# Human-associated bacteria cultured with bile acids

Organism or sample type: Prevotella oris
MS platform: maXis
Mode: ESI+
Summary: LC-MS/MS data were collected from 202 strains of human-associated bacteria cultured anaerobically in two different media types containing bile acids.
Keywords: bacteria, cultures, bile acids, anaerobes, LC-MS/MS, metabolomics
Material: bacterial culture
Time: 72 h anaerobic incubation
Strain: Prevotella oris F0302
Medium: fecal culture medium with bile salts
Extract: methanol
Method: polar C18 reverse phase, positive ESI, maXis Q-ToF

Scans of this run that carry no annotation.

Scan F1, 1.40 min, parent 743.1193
strong (>30%): 622.0275 122.0981
medium (5-30%): 662.3260 623.0261 620.7021 539.9332 415.1894 225.1281 105.0723
weak (<5%): 560.1228 427.4896 354.0163 236.0096 96.0473

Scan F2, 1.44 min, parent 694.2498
strong (>30%): 280.1203
medium (5-30%): 655.2999 535.2383 520.2094 428.9702 372.1638 299.1380 293.0448 281.1205 262.1061 252.1255 174.0438 132.0799 115.0376

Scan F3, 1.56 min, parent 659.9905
strong (>30%): 246.1335
medium (5-30%): 537.0311 523.1993 450.7990 438.0334 379.1801 378.1831 351.0789 345.1592 308.0138 294.9879 228.1282 215.1200 111.0598

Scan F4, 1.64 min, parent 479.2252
strong (>30%): 318.1564 293.1480 201.1275
medium (5-30%): 413.8456 329.1788 324.1199 320.1837 311.1588 242.9956 228.2419 187.1133 186.1169 138.0524 84.0813

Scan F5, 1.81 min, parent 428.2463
strong (>30%): 280.1174
medium (5-30%): 428.2456 262.1104 252.1225 247.0904 234.1038 178.0876 132.0829 120.0801 110.0717 97.0278
weak (<5%): 269.8508 244.0960 228.1371

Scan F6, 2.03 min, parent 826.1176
strong (>30%): 622.0269 188.0706
medium (5-30%): 623.0339 540.0114 280.1226 205.0983
weak (<5%): 558.0235 486.1914 479.2212 462.1960 439.0809 250.1147 189.0733 157.0544

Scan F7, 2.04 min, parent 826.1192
strong (>30%): 622.0289
medium (5-30%): 623.0308 205.0982 189.0730 188.0713
weak (<5%): 624.0372 622.8052 540.0265 539.9993 492.5864 393.9766 227.0799 206.1014 146.0630

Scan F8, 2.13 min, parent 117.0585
strong (>30%): 117.0583 91.0550
medium (5-30%): 115.0533 90.0455 89.0393

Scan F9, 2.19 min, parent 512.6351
strong (>30%): 244.1318 231.1240 147.0760
medium (5-30%): 426.2617 350.1307 345.1373 246.1618 227.1041 199.1055 187.0724 187.0236 130.0898 112.0820 110.0738

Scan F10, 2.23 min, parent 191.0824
strong (>30%): 191.0821 176.0577
medium (5-30%): 147.0965 145.0757 135.0445 132.0705 131.0622 118.0671 107.0494
weak (<5%): 177.0605 148.0961 147.0590 119.0590 118.0147

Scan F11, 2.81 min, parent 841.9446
strong (>30%): 535.2825 423.2055 422.2026
medium (5-30%): 631.3547 575.3108 574.8087 538.3073 536.2911 507.2931 394.2188 365.1825 337.1868 116.0743 86.0954

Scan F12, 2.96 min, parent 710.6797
strong (>30%): 212.1024 205.0976 201.1265 188.0691
medium (5-30%): 705.3796 678.3189 574.9474 412.2312 263.1336 244.1311 229.1098 211.1446 184.1126 183.1493

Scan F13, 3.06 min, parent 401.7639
strong (>30%): 376.1985 364.2366 251.1506 229.1542 110.0738 86.0989
medium (5-30%): 377.1966 365.2453 261.1361 252.1508 234.1255 223.1583 211.1440 178.1358

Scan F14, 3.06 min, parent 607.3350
strong (>30%): 230.1139
medium (5-30%): 595.3420 420.1925 399.2058 380.1936 376.2261 366.2384 365.2127 337.2350 284.1237 213.1582 183.1449 136.0778 86.0964

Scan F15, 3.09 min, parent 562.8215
strong (>30%): 342.1854 245.1121 199.1441 171.1498 120.0832
medium (5-30%): 558.6289 555.3369 487.2725 455.2580 427.2688 358.2182 253.1949 246.1204 130.0743

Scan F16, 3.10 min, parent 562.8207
strong (>30%): 245.1150 199.1442 171.1496
medium (5-30%): 455.2637 450.2687 359.2240 355.1614 343.1845 342.1905 246.1194 208.1058 200.1505 120.0819 86.0983

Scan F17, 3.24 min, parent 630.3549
strong (>30%): 229.1550
medium (5-30%): 494.2329 251.1515 244.0890 230.1593 187.1126 183.1470 110.0726
weak (<5%): 627.3124 503.2363 458.1691 449.8134 417.1643 344.1550

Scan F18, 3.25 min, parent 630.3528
strong (>30%): 229.1557
medium (5-30%): 458.1875 230.1585 215.1038 187.1073 183.1499
weak (<5%): 607.3155 479.2787 461.2874 364.2379 251.1556 231.1633 223.1538 110.0709

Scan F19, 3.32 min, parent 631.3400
strong (>30%): 229.1551 187.1098
medium (5-30%): 608.3024 572.2657 531.2045 495.2120 456.1750 397.3853 323.7148 257.1358 230.1585 215.1018 110.0729 86.0974

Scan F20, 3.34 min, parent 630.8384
strong (>30%): 229.1551 187.1086
medium (5-30%): 608.3245 462.2854 459.1720 310.1029 288.9319 231.1599 230.1608 215.1041 188.1081 169.0986 110.0727 86.0973

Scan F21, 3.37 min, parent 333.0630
strong (>30%): 333.0615
medium (5-30%): 331.2255 288.9661 277.8411 276.1315 259.1063 256.1265 248.8941 239.1876 157.0747 147.9496 147.0457 145.1034 132.9094

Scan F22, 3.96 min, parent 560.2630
strong (>30%): 560.2654
weak (<5%): 558.2389 556.2568 537.5621 524.2493 506.2330 338.9765 337.2566 317.2306 292.8586 288.9353 226.0025 208.0029 185.1675

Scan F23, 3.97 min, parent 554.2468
strong (>30%): 554.2463
medium (5-30%): 536.2339
weak (<5%): 539.5245 538.2390 537.2433 518.2145 517.1812 500.2219 488.2346 361.1718 219.0729 174.9565 130.0682 95.0863

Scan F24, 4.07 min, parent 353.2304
strong (>30%): 353.2291
medium (5-30%): 307.9602 290.9630 276.1203 235.1508 231.1192 209.0361 154.9389 152.8895 143.0910 134.9219 123.1178 84.9643 80.9456

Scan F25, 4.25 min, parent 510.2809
strong (>30%): 510.2807
medium (5-30%): 508.2567 426.9215 80.9502
weak (<5%): 467.1935 458.8306 440.2808 395.8105 338.2639 311.1458 288.1198 279.0667 270.1772 232.9237

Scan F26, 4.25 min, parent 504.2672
strong (>30%): 504.2656
medium (5-30%): 490.2603 487.2538 486.2443 468.2565 461.3798 454.2686 424.2645 390.9972 331.2190 321.0318 210.9022 155.0802 133.9668

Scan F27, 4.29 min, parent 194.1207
strong (>30%): 135.0454 107.0496
medium (5-30%): 172.0456 161.0066 141.9679 136.9301 136.0466 133.0647 131.0651 131.0094 127.0473 126.0413 108.0522 77.0401

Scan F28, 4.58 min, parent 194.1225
strong (>30%): 135.0443
medium (5-30%): 179.9675 161.0946 150.1026 136.0445 131.9214 113.9362 108.0501 107.0491 105.0695
weak (<5%): 165.9030 160.9194 137.0790 98.9870

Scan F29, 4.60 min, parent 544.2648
strong (>30%): 544.2684
medium (5-30%): 542.2669 539.8884 490.3430 465.8723 432.8815 410.6632 403.8220 321.2120 267.0042 233.1666 214.8784 206.9794 174.9539

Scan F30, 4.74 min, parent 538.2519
strong (>30%): 538.2537
medium (5-30%): 520.2466 367.2008 366.9112 305.1729 246.8822 245.0462 238.0349 222.0275 175.1184 168.9344 83.0491 82.9471 80.9476

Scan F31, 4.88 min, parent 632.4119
strong (>30%): 355.2639
medium (5-30%): 466.2560 465.2541 447.2437 432.2813 431.2766 374.2782 373.2749 357.2701 356.2668
weak (<5%): 483.2671 448.2476 245.1547 213.1637

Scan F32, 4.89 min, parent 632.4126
strong (>30%): 465.2527 355.2640
medium (5-30%): 466.2544 447.2434 432.2816 431.2775 374.2778 373.2743 357.2699 356.2663
weak (<5%): 483.2618 448.2448 429.2264 319.2504

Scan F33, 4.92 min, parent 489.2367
strong (>30%): 465.2587 447.2417 431.2777 429.2336 80.9480
medium (5-30%): 483.2722 454.2666 453.2629 448.2392 447.7440 432.2852 411.2212 227.1863 82.9454

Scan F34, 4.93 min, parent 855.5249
strong (>30%): 855.5267 465.2544 447.2473 414.3027
medium (5-30%): 522.2501 483.2653 466.2540 449.2739 431.2837 373.2765 355.2757 320.2321 199.1143 172.0939

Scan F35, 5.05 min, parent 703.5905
strong (>30%): 184.0749
medium (5-30%): 644.0059 624.0336 575.1444 512.0773 504.8474 469.7324 432.2468 428.1998 354.1843 336.8490 297.1526 212.9515 125.0006

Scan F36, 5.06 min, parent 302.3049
strong (>30%): 302.3034
medium (5-30%): 270.9266 267.0193 266.0793 258.0713 233.9854 229.0817 228.0452 215.0256 176.9896 164.9314 125.0617 106.0852 88.0762

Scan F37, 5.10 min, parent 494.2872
strong (>30%): 494.2831
medium (5-30%): 465.2636 455.2721 454.2468 411.2167 368.9406 357.1708 311.1002 230.9607 168.9320 158.9619 150.0535 114.9180 82.9416

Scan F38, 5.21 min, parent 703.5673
strong (>30%): 644.0148 184.0751
medium (5-30%): 603.2937 508.9401 480.8149 473.8001 414.8279 399.7335 345.7043 322.9782 185.0757 164.9229 125.0263 86.0938

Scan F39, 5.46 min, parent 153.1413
strong (>30%): 153.1406
medium (5-30%): 111.0940 97.0821 96.0803 90.9050 88.9477
weak (<5%): 107.0745

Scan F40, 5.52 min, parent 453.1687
strong (>30%): 453.1721
medium (5-30%): 435.2324 362.2866 342.8654 310.9397 309.9554 299.0831 279.2499 214.0073 209.9665 202.0741 182.9098 159.0711 145.0066

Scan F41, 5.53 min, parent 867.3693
strong (>30%): 454.1700 453.1688
medium (5-30%): 456.1695 455.1573
weak (<5%): 769.2210 742.6620 545.2668 474.8406 459.1884 340.2084 218.1339 119.0464 86.0994 85.0467

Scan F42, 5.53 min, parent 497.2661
strong (>30%): 437.1920 83.0599
medium (5-30%): 453.2823 438.2000 386.8358 318.8880 259.0647 253.0054 244.9915 233.0417 186.9068 175.1454 129.0739 124.9894

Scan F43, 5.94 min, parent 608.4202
strong (>30%): 357.2788
medium (5-30%): 467.2722 450.2627 449.2592 431.2492 412.2749 358.2808
weak (<5%): 453.2548 432.2550 421.2744 413.2307 339.2685 247.1702 195.1372

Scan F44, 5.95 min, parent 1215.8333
strong (>30%): 829.5549 824.5407 823.5383
medium (5-30%): 830.5612 825.5461 437.2638 431.2630
weak (<5%): 827.5281 826.5509 821.5317 449.2532 438.2643 435.2531 357.2845

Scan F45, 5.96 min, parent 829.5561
strong (>30%): 438.2702 437.2642 437.1964
medium (5-30%): 829.5528 438.1974
weak (<5%): 823.5391 455.2816 439.2753 439.2095 436.2410 433.2808 415.2795 357.2799 184.0757

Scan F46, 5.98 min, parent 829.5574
strong (>30%): 437.2636
medium (5-30%): 439.2682 438.2691 437.1954
weak (<5%): 829.5527 826.5391 758.5243 469.2652 438.1935 435.1677 431.2546 415.2768 245.1362 184.0783

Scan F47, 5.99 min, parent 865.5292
strong (>30%): 475.2358 473.2390
medium (5-30%): 824.5424 823.5542 476.2442 474.2441 438.2779 437.2642 195.0099 142.0265 82.9464 80.9487
weak (<5%): 797.0800 143.0264

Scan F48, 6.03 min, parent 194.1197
strong (>30%): 135.0436
medium (5-30%): 194.1176 154.0689 136.0458 134.0743 133.0712 126.9708 125.9644 108.0514 107.0507 80.0626
weak (<5%): 151.0652

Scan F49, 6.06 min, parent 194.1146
strong (>30%): 135.0429 107.0488
medium (5-30%): 181.0701 137.8988 136.0494 133.9413 100.0772 95.0493
weak (<5%): 136.9139 108.8878

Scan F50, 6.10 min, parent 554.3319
strong (>30%): 554.3307 185.9922 124.9390
medium (5-30%): 505.2419 496.2245 438.2685 437.2690 394.1541 380.9974 264.2750 184.1037 167.9771 126.9397 90.9745

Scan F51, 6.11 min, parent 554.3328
strong (>30%): 554.3379 185.9922 167.9800 124.9387
medium (5-30%): 505.2572 438.2593 437.2660 371.2567 331.2173 311.1388 200.9502 144.9783 90.9764 86.0994

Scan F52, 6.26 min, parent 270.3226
strong (>30%): 186.2195 159.0818 112.0334 104.0038
medium (5-30%): 196.1342 191.0576 184.2050 165.0480 157.1064 122.0624 107.0875 100.1142 97.1011 92.0250

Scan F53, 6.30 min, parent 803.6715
strong (>30%): 184.0738
medium (5-30%): 554.3578 446.9179 442.8006 265.9174 226.9269 185.0796 184.0440 86.0989
weak (<5%): 725.5431 667.8246 550.1918 432.8544 128.9531

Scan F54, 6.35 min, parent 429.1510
strong (>30%): 311.2967
medium (5-30%): 414.2095 358.2627 315.0986 312.2962 311.2476 287.1998 199.9856 184.8885 170.1022 161.0150 158.9630 90.9760 85.0288

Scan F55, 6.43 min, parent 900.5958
strong (>30%): 900.6048
medium (5-30%): 831.8046 770.9532 762.4969 738.5389 695.9226 664.3136 623.0143 554.3478 540.4924 320.2323 281.6999 200.9527 158.9624

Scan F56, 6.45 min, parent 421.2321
strong (>30%): 421.2286 419.1803 321.1462
medium (5-30%): 419.3900 419.2206 394.2935 251.0861 238.1160 203.0463 184.0744 166.0530 141.0880 119.0852 85.0667

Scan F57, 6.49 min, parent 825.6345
strong (>30%): 767.5741 766.5724 642.5865 184.0738
medium (5-30%): 825.6343 823.6563 822.5419 821.5643 778.5415 554.3409 418.8630 310.9300 226.9513 185.0782

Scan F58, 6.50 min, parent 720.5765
strong (>30%): 542.4897 184.0735
medium (5-30%): 666.4819 543.4893 537.4849 310.9278 146.9815
weak (<5%): 667.4870 536.9241 473.2291 375.1577 226.9460 174.9538 125.0008

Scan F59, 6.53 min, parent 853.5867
strong (>30%): 853.5936
medium (5-30%): 792.5897 725.5444 668.6052 624.8433 554.3437 310.9307 242.9515 238.0463 226.9553 200.9523 184.0650 158.9827 84.0436

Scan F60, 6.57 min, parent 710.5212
strong (>30%): 710.5187 438.2863
medium (5-30%): 707.1750 572.5132 566.5308 505.2435 442.7449 421.2803 270.9771 264.2673 226.0683 200.9508 187.0792 184.0765

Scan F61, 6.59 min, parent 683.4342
strong (>30%): 683.4345
medium (5-30%): 680.4260 491.3800 432.8645 395.0118 302.8406 226.9535 216.9244 200.9533 185.9913 143.0054 128.9541 123.1134 81.0701

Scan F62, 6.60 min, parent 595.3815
strong (>30%): 595.3854
medium (5-30%): 592.3759 555.3537 534.3751 533.5688 447.2892 321.1857 312.3200 311.3040 264.2643 259.1069 226.9464 184.8887 127.0370

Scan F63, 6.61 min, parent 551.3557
strong (>30%): 551.3535
medium (5-30%): 549.3603 548.8585 453.1458 341.1105 306.1340 282.2841 277.1593 264.2694 252.2646 200.9528 185.9910 124.9402 110.0288

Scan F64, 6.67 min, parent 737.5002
strong (>30%): 184.0740
medium (5-30%): 737.4986 185.0773 125.0018
weak (<5%): 735.5681 734.5714 558.4786 226.9502 186.0771 144.0666 138.0556 104.1092 95.0846 86.0975

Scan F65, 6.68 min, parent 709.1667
strong (>30%): 185.0782 184.0739
medium (5-30%): 709.1686 707.1718 569.5302 86.0959
weak (<5%): 707.5122 568.5259 550.5118 438.2890 264.2655 200.9532 186.0809 124.9958

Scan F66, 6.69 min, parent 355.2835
strong (>30%): 355.2823
medium (5-30%): 197.1289 185.8786 185.0748 184.0767 158.9686 147.1160 133.1021 131.0513 124.9987 115.0559 97.0648 83.0510 76.0431

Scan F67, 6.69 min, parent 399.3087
strong (>30%): 399.3076
medium (5-30%): 397.2220 262.0512 252.2731 200.0826 184.8910 174.9792 128.9583 119.0867
weak (<5%): 311.6962 310.6725 307.7128 194.0098

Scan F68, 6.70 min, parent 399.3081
strong (>30%): 399.3111
medium (5-30%): 315.2420 311.2923 310.3495 260.9829 213.0524 210.0515 203.9215 184.0735 133.9767 128.9531 126.0547 123.1226 82.0651

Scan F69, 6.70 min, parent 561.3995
strong (>30%): 561.3954
medium (5-30%): 559.5103 559.3329 437.2640 432.3477 357.1965 328.8564 312.0606 264.2696 219.1005 184.8936 162.9986 158.9625
weak (<5%): 200.9504

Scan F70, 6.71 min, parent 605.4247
strong (>30%): 605.4268 467.3793 200.9533
medium (5-30%): 548.5214 415.7829 336.9218 284.9794 260.2329 226.9492 128.9595 127.0453 110.1105 95.0872 85.0985

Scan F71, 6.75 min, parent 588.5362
strong (>30%): 588.5316
medium (5-30%): 554.8724 531.4127 503.3799 358.1496 339.1454 325.8403 320.8830 252.8749 251.0107 226.9483 186.0759 184.8828 184.0749

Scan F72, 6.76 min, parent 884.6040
strong (>30%): 884.6079
medium (5-30%): 881.5856 880.6733 582.5414 472.8988 336.9275 322.1580 226.9578
weak (<5%): 642.5745 614.2136 610.8233 420.9242 200.9535 184.0725

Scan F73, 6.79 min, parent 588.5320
strong (>30%): 588.5300
medium (5-30%): 586.5374 476.0079 200.9510
weak (<5%): 387.1916 384.2531 365.1942 276.1483 236.1288 189.0191 184.8884 158.9647 124.9390 109.1024

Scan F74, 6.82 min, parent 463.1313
strong (>30%): 300.0634 299.0619 281.0538 225.0436 223.0679 90.9795
medium (5-30%): 374.1006 299.0262 297.0815 285.0086 282.0496 227.0424 226.0429 190.0508

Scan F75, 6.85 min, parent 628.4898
strong (>30%): 561.5076 560.5006
medium (5-30%): 588.5328 556.8812 550.1779 448.1812 270.2055 266.2746 200.9483 185.8874 173.0250 158.9665 101.0711 90.9750

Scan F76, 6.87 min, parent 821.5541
strong (>30%): 821.5560 766.5765 642.5798 638.6073 552.5359 146.9831
medium (5-30%): 818.6722 622.3073 620.6105 220.0435 200.9500 186.0800 184.0757 90.9771

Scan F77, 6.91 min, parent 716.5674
strong (>30%): 264.2693 184.0733
medium (5-30%): 520.5081 518.4920 310.9229 282.2808 265.2713 252.2692
weak (<5%): 537.5133 536.5038 521.5176 519.4882 506.4913 174.9510

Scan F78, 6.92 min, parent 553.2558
strong (>30%): 553.2540 550.6270
medium (5-30%): 551.6396 550.5386 549.8531 420.2006 265.2665 264.2729 237.1143 233.9851 226.9528 217.8773 128.9527 90.9775

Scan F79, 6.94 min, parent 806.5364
strong (>30%): 739.5517 738.5468 184.0738
medium (5-30%): 740.5518 738.4824 185.0776
weak (<5%): 741.5696 605.6021 336.9251 264.2678 226.9545 200.9542 104.1046 86.0976

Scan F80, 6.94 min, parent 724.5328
strong (>30%): 724.5345 666.4847 543.4924 542.4919 146.9815
medium (5-30%): 722.6687 668.5004 667.4813 544.5047 453.3040 452.2995 438.2774 184.0736 86.0981

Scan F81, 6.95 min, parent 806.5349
strong (>30%): 739.5524 738.5491 184.0740
medium (5-30%): 740.5568 185.0775
weak (<5%): 803.6682 362.9397 357.3558 332.9187 264.2677 200.9515 158.9646 104.1079 90.9775

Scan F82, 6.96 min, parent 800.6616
strong (>30%): 264.2690 184.0740
medium (5-30%): 782.6519 738.5482 620.5995 603.5833 602.5914 282.2795 265.2715 252.2690 226.9512
weak (<5%): 739.5506 621.6013 356.3522

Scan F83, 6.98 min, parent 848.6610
strong (>30%): 848.6568
medium (5-30%): 310.9274 296.0561 184.0732
weak (<5%): 725.5644 668.5787 550.5276 378.9118 282.2778 260.0372 226.9585 158.9633 146.9794 90.9771

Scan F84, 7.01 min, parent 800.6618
strong (>30%): 602.5870 264.2693 184.0744
medium (5-30%): 738.5463 621.6011 620.5964 603.5914 282.2780 265.2725 252.2698
weak (<5%): 782.6501 604.5992 590.5865 253.2750

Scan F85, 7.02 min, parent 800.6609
strong (>30%): 264.2696 184.0743
medium (5-30%): 620.5991 604.6000 603.5916 602.5897 590.5887 282.2812 265.2741 252.2705
weak (<5%): 782.6489 621.6045 283.2869 226.9532

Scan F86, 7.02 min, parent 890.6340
strong (>30%): 823.6472 822.6487
medium (5-30%): 825.6477 824.6481 822.5748 226.9523
weak (<5%): 887.6348 844.6236 826.6285 766.6003 696.5392 437.1959 362.9398 90.9767
